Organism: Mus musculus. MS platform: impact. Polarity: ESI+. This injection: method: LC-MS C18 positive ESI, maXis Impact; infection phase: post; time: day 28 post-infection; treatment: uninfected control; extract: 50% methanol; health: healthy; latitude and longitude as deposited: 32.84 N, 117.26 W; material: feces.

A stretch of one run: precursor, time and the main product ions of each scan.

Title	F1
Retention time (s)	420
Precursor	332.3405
        Mass    Rel. Int.
      91.060          810
      92.064           53
     240.273         1000
     241.277          146
END

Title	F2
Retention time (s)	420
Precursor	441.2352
        Mass    Rel. Int.
      81.076          217
     109.106          434
     119.088          212
     121.104          204
     135.122          410
     149.102          627
     151.076          236
     165.095          710
     187.154          297
     189.131          402
     191.112          204
     203.114          247
     205.123          228
     439.283         1000
END

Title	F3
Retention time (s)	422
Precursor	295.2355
        Mass    Rel. Int.
      79.061           40
      81.041           47
      91.062           47
      95.092           55
      98.065           43
     107.092           56
     109.107           39
     110.066          274
     121.103           41
     151.117           62
     250.256          190
     251.263           44
     278.252         1000
     279.256          315
END

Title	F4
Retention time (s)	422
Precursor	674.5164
        Mass    Rel. Int.
      87.050          110
      89.066          667
     117.097          111
     133.092         1000
     155.185          206
     177.118          568
     199.211          165
     221.143          170
     243.236          196
     287.260          182
     503.298           97
     657.484          354
     658.479          100
     672.432           98
END

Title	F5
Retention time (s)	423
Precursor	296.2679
        Mass    Rel. Int.
      91.060           27
      95.091           37
      98.066           32
     105.075           25
     107.090           30
     109.059           24
     110.066          298
     121.108           33
     147.121           36
     226.256           25
     250.257          122
     278.252         1000
     279.255          165
     280.257           28
END

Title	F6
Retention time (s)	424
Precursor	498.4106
        Mass    Rel. Int.
      89.066          685
     133.091         1000
     155.186          127
     177.118          312
     243.233          136
     327.201          168
     415.257          188
     433.266          543
     451.275          859
     460.301          207
     481.373          172
     495.313          282
     496.314          662
     496.818          265
END

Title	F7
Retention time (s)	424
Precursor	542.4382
        Mass    Rel. Int.
      85.106           64
      89.066          232
     131.075           56
     133.091          395
     177.117          183
     199.211           89
     243.235           48
     371.227           55
     504.330          158
     504.835          143
     524.120           50
     525.407          108
     540.340         1000
     540.844          468
END

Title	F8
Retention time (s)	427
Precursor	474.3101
        Mass    Rel. Int.
     131.075          211
     149.102          118
     151.078           94
     165.094          301
     173.097           92
     189.134           98
     201.101          181
     203.116          118
     230.124          100
     259.141           91
     290.177           98
     331.213          103
     438.293         1000
     438.797          454
END

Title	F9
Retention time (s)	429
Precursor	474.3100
        Mass    Rel. Int.
     117.094           56
     121.108           58
     131.078           78
     165.096          287
     166.100           54
     201.100           53
     201.170           63
     205.128           69
     230.121           64
     438.291          400
     438.794          218
     439.295           80
     471.348           73
     474.304         1000
END

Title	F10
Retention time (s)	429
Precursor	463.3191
        Mass    Rel. Int.
      95.091           49
     103.081           47
     131.076          188
     147.125           49
     149.100           43
     151.081         1000
     152.083          128
     177.095           39
     191.112          104
     205.130           79
     315.237           47
     460.340          141
     461.284           36
     461.341           34
END

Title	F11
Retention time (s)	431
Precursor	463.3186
        Mass    Rel. Int.
      95.093           78
     105.073           57
     131.075          125
     151.081         1000
     152.086          127
     165.096          115
     177.097           53
     205.127          102
     389.253           55
     460.333           93
END

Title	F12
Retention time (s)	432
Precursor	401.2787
        Mass    Rel. Int.
      95.092           26
     107.092           25
     121.105           35
     123.086           43
     123.123           26
     135.123           30
     151.080         1000
     152.085          125
     163.080           23
     177.095          102
     191.112          400
     192.116           32
     203.111           35
     205.127          128
END

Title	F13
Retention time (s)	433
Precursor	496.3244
        Mass    Rel. Int.
      95.092           65
      98.990          347
     123.049           50
     123.121           44
     155.016         1000
     156.019           44
     173.027          136
     175.136           49
     229.051          114
     447.248           51
     457.192           40
     467.310           62
     493.285           48
     494.329           49
END

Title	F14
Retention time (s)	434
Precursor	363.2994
        Mass    Rel. Int.
     123.049         1000
     124.055           64
     137.066          211
     149.064          217
     163.080          252
     164.083           41
     177.096           47
END

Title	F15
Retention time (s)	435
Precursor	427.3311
        Mass    Rel. Int.
     107.092           47
     135.086           96
     135.121           80
     151.081         1000
     152.084          107
     161.099           52
     175.116          167
     189.131          108
     191.111          245
     205.128           65
     309.285           51
     324.331          112
     339.225           78
     357.234           45
END

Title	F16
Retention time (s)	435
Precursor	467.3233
        Mass    Rel. Int.
     126.064           32
     151.080          111
     165.096           32
     194.132           68
     317.248         1000
     318.252          238
     319.259           39
     464.302           81
     465.297           94
END

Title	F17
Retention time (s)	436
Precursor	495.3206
        Mass    Rel. Int.
      95.091          100
      98.990          486
     109.107          114
     131.073          100
     155.016         1000
     156.018           98
     165.096          164
     173.026          163
     281.083           99
     331.178           91
     357.235           88
END

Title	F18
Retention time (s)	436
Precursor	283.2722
        Mass    Rel. Int.
      69.076          418
      81.076          604
      83.092          827
      93.076          642
      95.092          748
      97.070          513
      97.107          622
     107.091          846
     109.106          421
     121.107          885
     135.122         1000
     139.117          386
     149.138          767
     163.153          396
END

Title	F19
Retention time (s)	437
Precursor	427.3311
        Mass    Rel. Int.
     107.090           21
     109.106           23
     123.086           39
     135.121           43
     151.081         1000
     152.084          102
     153.133           23
     165.096           35
     177.095           53
     191.111          207
     192.116           32
     205.126          105
     339.223           58
     357.237           45
END

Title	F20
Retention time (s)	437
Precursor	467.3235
        Mass    Rel. Int.
     149.100           25
     151.080           55
     152.081           36
     194.134           84
     242.146           22
     261.187           37
     295.171           26
     315.233           29
     317.249         1000
     318.253          220
     339.232           23
     464.312           49
     465.263           39
     465.302          149
END

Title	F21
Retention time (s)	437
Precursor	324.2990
        Mass    Rel. Int.
      67.062          171
      79.061          137
      81.076          571
      93.076          171
      95.091          815
     107.091          155
     109.107          444
     121.107          173
     123.122          206
     133.106          193
     135.123          170
     186.227         1000
     306.283          757
     307.270          275
END

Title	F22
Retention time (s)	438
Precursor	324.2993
        Mass    Rel. Int.
      67.061           78
      81.076          240
      93.076           78
      95.091          274
     105.076           56
     107.091           65
     109.107          150
     119.091           56
     133.106           60
     184.212          103
     186.227         1000
     187.230           73
     306.283          228
     307.271           70
END

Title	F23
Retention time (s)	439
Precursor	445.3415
        Mass    Rel. Int.
      97.070           56
     107.092           43
     123.086           63
     135.123           88
     149.102           44
     151.080         1000
     152.084          120
     161.140           45
     165.097           45
     177.098           70
     177.133           60
     191.113          237
     192.115           44
     205.127           95
END

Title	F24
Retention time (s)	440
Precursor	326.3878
        Mass    Rel. Int.
      81.076           46
      95.091           57
     109.107           29
     184.211           97
     186.227         1000
     187.230          123
     306.283           40
END

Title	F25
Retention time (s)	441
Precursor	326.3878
        Mass    Rel. Int.
      95.092           23
     184.211          102
     186.227         1000
     187.230          115
END

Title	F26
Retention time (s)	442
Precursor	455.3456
        Mass    Rel. Int.
     115.042         1000
     123.122           92
     133.104          149
     147.123          177
     151.080          146
     163.153          122
     173.139           94
     363.286          133
     453.264           90
END

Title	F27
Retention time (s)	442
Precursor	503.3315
        Mass    Rel. Int.
     103.081           74
     123.122           49
     131.075          343
     157.107           58
     201.103           91
     389.254           49
     467.311         1000
     467.814          636
     468.312          215
     468.808           58
     500.379           81
     501.306           64
     501.352          137
     501.392          129
END

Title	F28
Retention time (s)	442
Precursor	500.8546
        Mass    Rel. Int.
     131.077          177
     175.133           51
     201.102           71
     230.121           93
     313.200           47
     389.252           52
     447.305           42
     467.313         1000
     467.815          283
     468.318          112
     498.285           50
     498.365           71
END

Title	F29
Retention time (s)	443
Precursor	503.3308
        Mass    Rel. Int.
     103.082           72
     117.099           80
     131.076          330
     175.138           61
     181.087           67
     201.097           67
     371.243           60
     467.309         1000
     467.813          693
     468.315          109
     468.825          123
     500.379          134
     501.349           88
     501.393           97
END

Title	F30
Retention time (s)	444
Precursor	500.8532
        Mass    Rel. Int.
      99.093           97
     131.077          548
     165.096          158
     192.049          100
     201.103          113
     403.239          118
     447.302          110
     467.315         1000
     467.813          320
     498.374          271
     499.334          310
END

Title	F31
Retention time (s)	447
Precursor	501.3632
        Mass    Rel. Int.
      87.050           39
     117.098           61
     131.075           34
     173.136           22
     467.315           55
     467.809           41
     498.355           37
     499.334           52
     499.376          141
     501.356         1000
END

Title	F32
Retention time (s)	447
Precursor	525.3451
        Mass    Rel. Int.
     104.113          239
     117.097          204
     159.107          125
     175.137          213
     184.077         1000
     255.161          111
     341.306          209
     389.220          224
     447.259          211
     487.323          124
     496.334          462
     496.830          173
     505.296          250
     505.340          120
END

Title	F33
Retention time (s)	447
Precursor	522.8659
        Mass    Rel. Int.
     104.113          295
     117.059          225
     117.096          198
     184.077         1000
     185.082          103
     331.179          135
     341.304          174
     371.243          124
     383.186          128
     389.213          281
     447.287          107
     496.329          221
     496.834          151
     505.295          230
END

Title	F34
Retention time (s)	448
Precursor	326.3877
        Mass    Rel. Int.
      95.093           34
     119.090           23
     184.212          111
     186.227         1000
     187.229          109
     310.312           25
END

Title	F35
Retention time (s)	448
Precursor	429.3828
        Mass    Rel. Int.
     137.101           47
     163.080           29
     165.096         1000
     166.100          150
     205.126           41
     311.298          139
     312.303           34
END

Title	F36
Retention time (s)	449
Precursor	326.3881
        Mass    Rel. Int.
      95.091           27
     105.075           26
     184.211          118
     186.226         1000
     187.228           68
     310.312           22
END

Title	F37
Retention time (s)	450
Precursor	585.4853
        Mass    Rel. Int.
      95.092          124
     109.107          100
     123.122           91
     135.123           70
     161.138           76
     217.199           85
     235.210           86
     243.216           84
     253.221           85
     261.225          275
     279.236         1000
     280.240          237
     297.246          271
     567.464           81
END

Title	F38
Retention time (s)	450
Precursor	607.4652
        Mass    Rel. Int.
     131.077           14
     165.096          164
     166.098           15
     293.212           30
     337.238          279
     338.241           66
     339.246            6
     605.371           21
     607.456         1000
END

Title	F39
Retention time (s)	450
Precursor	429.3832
        Mass    Rel. Int.
      95.094           27
     109.107           29
     119.091           43
     135.122           31
     137.102           58
     147.120           39
     151.081           38
     163.081           33
     165.096         1000
     166.100          150
     205.126           96
     311.298          956
     312.301          150
     427.358           45
END

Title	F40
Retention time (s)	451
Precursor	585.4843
        Mass    Rel. Int.
      81.077           88
      95.091          132
     109.107          115
     121.107           75
     123.123          106
     135.122           89
     217.199           98
     235.209           91
     243.217          115
     253.222          117
     261.225          316
     279.236         1000
     280.240          224
     297.246          254
END

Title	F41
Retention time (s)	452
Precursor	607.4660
        Mass    Rel. Int.
     131.075           85
     165.095          651
     166.098           59
     177.134           93
     207.104           68
     233.182           37
     263.167           51
     279.235           32
     293.212           73
     306.079           66
     337.238         1000
     338.239          160
     605.369           82
     605.877           37
END

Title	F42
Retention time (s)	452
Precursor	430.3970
        Mass    Rel. Int.
      95.094           22
     109.107           55
     113.006           43
     135.122           28
     137.103           30
     151.079           25
     165.096          341
     166.101           50
     177.094           24
     205.127           32
     311.298         1000
     312.302          270
     313.307           37
     430.391          158
END

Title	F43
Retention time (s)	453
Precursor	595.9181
        Mass    Rel. Int.
     103.044          430
     117.097         1000
     131.075          398
     151.081          565
     157.131          254
     175.139          857
     233.179          370
     331.211          229
     337.254          246
     361.203          215
     462.267          357
     477.270          275
     562.367          531
     593.357          338
END

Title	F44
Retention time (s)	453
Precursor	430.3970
        Mass    Rel. Int.
     113.005           21
     137.066           35
     137.103           30
     151.079           22
     165.097          210
     166.101           31
     177.094           30
     205.125           35
     311.298         1000
     312.303          271
     430.394          138
END

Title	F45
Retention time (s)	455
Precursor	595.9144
        Mass    Rel. Int.
      99.084          361
     103.046          549
     117.097         1000
     131.077          264
     175.140          618
     233.177          300
     255.160          292
     303.147          291
     313.199          291
     389.255          405
     419.223          338
     477.269          409
     535.311          373
     569.379          344
END

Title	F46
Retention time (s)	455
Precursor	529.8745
        Mass    Rel. Int.
     117.097          186
     131.075          441
     175.134           55
     247.157           48
     273.173           50
     327.177           61
     331.213           55
     389.245           92
     403.233           49
     496.331         1000
     496.835          417
     497.334          119
     505.336           49
     527.359           58
END

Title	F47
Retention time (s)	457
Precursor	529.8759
        Mass    Rel. Int.
      84.089           44
     103.082           82
     117.097          108
     131.075          345
     189.120           59
     230.119           58
     331.203           45
     389.254           67
     443.268           62
     447.295           53
     496.333         1000
     496.836          345
     497.340          124
     505.329           46
END

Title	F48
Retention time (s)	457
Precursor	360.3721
        Mass    Rel. Int.
      91.061          701
      92.065           48
     133.068           39
     268.305         1000
     269.306          133
END

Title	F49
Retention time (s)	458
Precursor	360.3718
        Mass    Rel. Int.
      91.060          688
      92.063           70
     105.074           35
     268.303          775
     269.307          100
     358.371           39
     360.367         1000
END

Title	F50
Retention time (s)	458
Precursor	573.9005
        Mass    Rel. Int.
     117.094          773
     118.098          344
     157.128          351
     161.086          522
     161.137          357
     233.179          437
     235.210          368
     276.069         1000
     375.202          385
     434.235          364
     491.287          426
     492.289          481
     547.372          471
     549.321          653
END

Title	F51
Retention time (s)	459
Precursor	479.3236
        Mass    Rel. Int.
     165.096           81
     187.041          109
     254.086           20
     306.282           62
     315.237           32
     327.194           44
     395.260          120
     396.264           50
     461.303           18
     479.317         1000
END

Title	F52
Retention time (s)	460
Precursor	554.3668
        Mass    Rel. Int.
      99.086          342
     115.082          364
     117.060          557
     117.097          436
     175.135          357
     199.137          318
     283.266          261
     331.179          259
     331.207          281
     389.218          379
     447.262          534
     505.295          510
     525.351         1000
     525.858          453
END

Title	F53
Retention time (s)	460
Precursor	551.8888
        Mass    Rel. Int.
      87.050          329
     115.082          389
     117.060          479
     117.096          704
     175.139          628
     233.176          521
     273.177          343
     331.181          507
     371.242          421
     389.221          628
     447.258         1000
     505.305          725
     525.359          664
     525.859          872
END

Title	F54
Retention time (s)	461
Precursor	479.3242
        Mass    Rel. Int.
     123.123          132
     133.094          333
     165.097          216
     175.151          126
     187.039          144
     191.112          126
     203.088          142
     306.280          126
     315.230          165
     327.196         1000
     328.199          167
     395.261          672
     396.255          170
     461.301          154
END

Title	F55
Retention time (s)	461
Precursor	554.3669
        Mass    Rel. Int.
      87.051          355
     117.060          638
     117.096          762
     175.136          548
     283.266          774
     331.183          358
     371.245          400
     389.212          717
     389.256          368
     447.257          473
     447.294          452
     505.335          352
     517.293          368
     525.353         1000
END

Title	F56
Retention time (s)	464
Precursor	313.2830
        Mass    Rel. Int.
      81.076          655
      83.092          484
      93.075          352
      95.092         1000
      97.107          384
     105.076          318
     107.092          393
     109.107          679
     119.091          351
     121.107          384
     133.107          562
     135.122          490
     147.122          410
     149.138          431
END

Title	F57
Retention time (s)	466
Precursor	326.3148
        Mass    Rel. Int.
      62.068          184
      69.077          219
      81.076          191
      83.092          306
      93.076          230
      95.091          444
      97.107          207
     107.092          198
     109.107          225
     121.106          367
     135.123          284
     308.299         1000
     309.283          684
     326.312          182
END

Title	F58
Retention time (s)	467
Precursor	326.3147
        Mass    Rel. Int.
      62.068          260
      67.062          142
      69.077          157
      81.077          257
      83.092          305
      95.092          389
      97.107          216
     107.092          185
     109.106          181
     121.106          203
     135.121          308
     186.228          287
     308.299         1000
     309.285          434
END

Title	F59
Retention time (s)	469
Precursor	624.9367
        Mass    Rel. Int.
     103.046           48
     117.096           85
     175.138           66
     477.273           39
     477.990           35
     535.304           34
     540.008           70
     545.404           53
     558.016           42
     598.393           34
     621.419           35
     621.470           41
     622.031         1000
     623.034          195
END

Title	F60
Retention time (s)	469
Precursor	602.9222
        Mass    Rel. Int.
      87.052          153
     103.045          252
     117.097          713
     157.110          173
     157.127          194
     165.096         1000
     175.138          376
     313.206          178
     375.200          192
     389.251          166
     433.241          189
     491.283          262
     549.328          254
     576.386          239
END

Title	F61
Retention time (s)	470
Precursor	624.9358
        Mass    Rel. Int.
     117.096           48
     175.139           40
     279.237           21
     419.230           25
     477.990           56
     535.309           29
     540.005          100
     545.402           21
     558.024           25
     621.413           23
     622.030         1000
     623.035          137
END

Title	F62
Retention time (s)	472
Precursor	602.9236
        Mass    Rel. Int.
      99.086          588
     103.043          657
     108.091          458
     117.097         1000
     137.108          375
     147.123          329
     161.085          377
     165.095          977
     175.139          841
     255.167          386
     389.254          686
     433.241          530
     549.326          530
     599.401          620
END

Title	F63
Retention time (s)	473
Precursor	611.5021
        Mass    Rel. Int.
      95.092          128
     109.107           95
     121.105           68
     123.122          103
     135.121           77
     137.138           72
     161.140           65
     163.153           78
     243.216           97
     261.226          195
     279.235         1000
     280.236          147
     297.249          147
     593.474          117
END

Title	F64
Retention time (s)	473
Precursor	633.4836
        Mass    Rel. Int.
     115.081           34
     117.097           89
     131.075          141
     175.138           32
     319.231           70
     337.173           42
     337.239         1000
     338.241          220
     353.231           44
     598.396          104
     598.906           47
     630.438           29
     631.362           31
     631.454          123
END

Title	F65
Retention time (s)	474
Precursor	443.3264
        Mass    Rel. Int.
      95.092           52
     109.107           51
     121.107           34
     123.085           32
     149.101          111
     149.137           35
     151.081         1000
     152.083           99
     165.095           38
     177.096           63
     191.111          314
     192.115           46
     205.126          217
     206.132           49
END

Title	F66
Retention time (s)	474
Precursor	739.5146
        Mass    Rel. Int.
      86.103          661
     116.076          482
     120.086          499
     233.169          248
     261.163          184
     263.143         1000
     264.146          153
     346.277          222
     364.289          176
     459.361          947
     460.365          352
     477.371          160
     737.486          215
     737.986          181
END

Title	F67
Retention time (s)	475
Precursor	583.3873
        Mass    Rel. Int.
      81.037          281
     117.061          442
     117.098          783
     175.137          694
     313.201          310
     331.179          316
     331.212          366
     389.216          475
     447.256          750
     447.293          300
     505.300         1000
     554.374          705
     554.875          601
     563.345          527
END

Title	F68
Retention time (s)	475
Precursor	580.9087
        Mass    Rel. Int.
     117.060          407
     117.097         1000
     157.107          299
     175.136          618
     233.178          390
     339.291          254
     389.217          505
     389.250          282
     447.260          521
     505.303          349
     554.377          702
     554.877          496
     555.383          250
     563.342          461
END

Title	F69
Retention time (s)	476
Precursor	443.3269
        Mass    Rel. Int.
     107.093           50
     123.084           46
     123.123           47
     135.122           65
     149.100           81
     151.080         1000
     152.082          111
     165.095           99
     177.097           85
     191.111          398
     192.116           54
     205.127          287
     206.133           50
     311.301           48
END

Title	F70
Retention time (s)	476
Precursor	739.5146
        Mass    Rel. Int.
      86.103          198
     116.076          145
     117.098           68
     120.087          142
     175.136           61
     233.173          105
     263.144          245
     346.276           83
     364.286           62
     459.362          291
     460.361          126
     477.371           55
     737.489         1000
     737.989          856
END

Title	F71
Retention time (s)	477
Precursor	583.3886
        Mass    Rel. Int.
     117.061          794
     117.096         1000
     131.077          574
     145.090          596
     157.105          547
     175.138          784
     339.296          659
     389.214          955
     389.259          560
     447.264          767
     505.299          601
     554.375          574
     554.879          838
     563.343          569
END

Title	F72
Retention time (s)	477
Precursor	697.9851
        Mass    Rel. Int.
      87.050          372
      99.086          343
     103.044          262
     108.092          528
     115.080          261
     117.096         1000
     157.128          276
     175.139          707
     233.180          290
     313.202          167
     333.155          183
     681.417          190
     694.460          518
     694.972          208
END

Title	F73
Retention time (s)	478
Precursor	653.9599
        Mass    Rel. Int.
     117.096         1000
     131.075          199
     133.091          171
     157.104          185
     157.130          285
     175.137          901
     233.179          239
     234.184          171
     255.162          203
     313.199          170
     477.268          196
     593.354          203
     620.909          209
     651.398          249
END

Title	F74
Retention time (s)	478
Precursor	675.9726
        Mass    Rel. Int.
      87.050          201
     103.047          176
     117.097         1000
     131.077          310
     137.112          138
     157.128          271
     175.136          658
     233.182          338
     331.215          134
     447.293          165
     579.341          153
     637.384          167
     672.442          130
     672.949          271
END

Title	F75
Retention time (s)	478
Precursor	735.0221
        Mass    Rel. Int.
      87.050          317
      99.087          326
     116.076          435
     117.097         1000
     133.092          219
     157.108          193
     157.128          220
     175.138          608
     233.180          690
     263.144          281
     459.358          435
     505.333          192
     581.354          324
     697.431          304
END

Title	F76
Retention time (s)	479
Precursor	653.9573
        Mass    Rel. Int.
      87.050          254
      99.085          341
     103.046          301
     115.081          227
     117.097         1000
     157.127          425
     175.140          763
     186.128          223
     233.178          274
     313.203          232
     419.226          295
     593.359          285
     627.420          255
     651.396          425
END

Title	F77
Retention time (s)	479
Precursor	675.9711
        Mass    Rel. Int.
     103.045          322
     108.092          377
     115.082          403
     117.097          853
     157.127          275
     175.138         1000
     233.179          459
     249.140          246
     389.257          457
     463.257          337
     521.293          300
     579.335          268
     637.371          272
     672.454          325
END

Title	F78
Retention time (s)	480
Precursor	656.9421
        Mass    Rel. Int.
     103.045          443
     117.097         1000
     157.127          357
     175.138          851
     233.177          588
     313.205          331
     361.186          463
     389.251          404
     419.224          320
     447.297          435
     477.272          540
     535.307          637
     593.350          425
     651.397          528
END

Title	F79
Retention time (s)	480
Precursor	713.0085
        Mass    Rel. Int.
      99.087          430
     115.081          551
     117.096         1000
     131.076          814
     133.092          469
     157.109          826
     157.127          486
     175.138          854
     233.179          615
     313.204          427
     331.214          357
     537.326          410
     653.406          351
     711.446          722
END

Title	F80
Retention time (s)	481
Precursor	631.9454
        Mass    Rel. Int.
      87.049          254
     103.045          291
     108.091          254
     115.081          203
     117.097         1000
     157.109          252
     157.126          278
     175.137          665
     233.179          328
     337.238          168
     375.202          173
     433.243          352
     549.327          276
     605.418          187
END

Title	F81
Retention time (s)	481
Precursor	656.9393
        Mass    Rel. Int.
     103.045          420
     117.096         1000
     157.110          394
     157.126          406
     175.139          957
     361.189          312
     389.249          340
     419.229          441
     447.296          344
     477.267          468
     505.333          301
     535.310          589
     593.350          674
     651.391          294
END

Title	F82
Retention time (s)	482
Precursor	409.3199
        Mass    Rel. Int.
      95.091           78
     107.092           77
     109.107           69
     133.107           64
     135.122           77
     147.123           66
     149.137           47
     151.081         1000
     152.084          118
     191.112          269
     192.115           70
     203.183          118
     205.128          112
     409.316           72
END

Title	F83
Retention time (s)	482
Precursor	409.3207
        Mass    Rel. Int.
     105.076           57
     107.092           68
     121.107           55
     123.086           52
     135.122           77
     147.120           62
     149.101           50
     149.137           53
     151.081         1000
     152.085          112
     161.137           61
     191.111          296
     203.184           67
     205.125           67
END

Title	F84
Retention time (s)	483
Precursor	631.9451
        Mass    Rel. Int.
      99.087          267
     103.045          612
     115.082          365
     117.096         1000
     137.114          259
     157.126          413
     161.088          278
     175.137          645
     233.179          305
     375.206          333
     433.243          274
     447.295          282
     491.284          418
     607.364          306
END

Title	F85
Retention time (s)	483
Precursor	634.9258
        Mass    Rel. Int.
      99.088          374
     103.044          721
     117.097          937
     161.085          418
     175.138         1000
     313.208          464
     337.239          359
     375.205          426
     433.246          608
     491.285          588
     549.332          658
     607.366          349
     631.457          422
     632.469          361
END

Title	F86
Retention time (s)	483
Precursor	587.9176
        Mass    Rel. Int.
     103.081          177
     117.097          567
     131.076          895
     175.138          462
     255.156          180
     331.212          158
     361.213          160
     411.363          223
     447.293          193
     554.372         1000
     554.874          852
     555.374          310
     563.367          180
     585.390          158
END

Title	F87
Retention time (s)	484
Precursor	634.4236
        Mass    Rel. Int.
     103.045          609
     117.098         1000
     157.109          270
     175.139          501
     233.179          514
     313.204          233
     337.239          351
     353.237          303
     375.198          354
     376.208          270
     433.243          598
     491.284          455
     631.458          939
     632.459          286
END

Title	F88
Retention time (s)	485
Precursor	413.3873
        Mass    Rel. Int.
     149.101         1000
     150.105           88
     151.081          416
     152.085           65
     175.119           67
     189.093           58
     189.133          448
     191.109          156
     203.148           54
     205.126          109
END

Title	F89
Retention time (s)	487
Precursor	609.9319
        Mass    Rel. Int.
     117.059          286
     117.097         1000
     157.129          354
     175.138          634
     184.080          226
     233.180          355
     279.238          257
     389.216          391
     447.257          384
     505.301          448
     563.348          344
     583.402          221
     583.897          218
     607.450          243
END

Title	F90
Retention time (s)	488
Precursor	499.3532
        Mass    Rel. Int.
     203.075          100
     263.100          129
     279.090          775
     293.273           98
     321.276          105
     472.310          132
     481.329          411
     483.348          130
     496.356          196
     497.278          196
     497.360         1000
END

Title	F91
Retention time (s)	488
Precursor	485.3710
        Mass    Rel. Int.
     321.282         1000
     322.286          186
     482.280           68
     482.369          216
     483.384          504
END
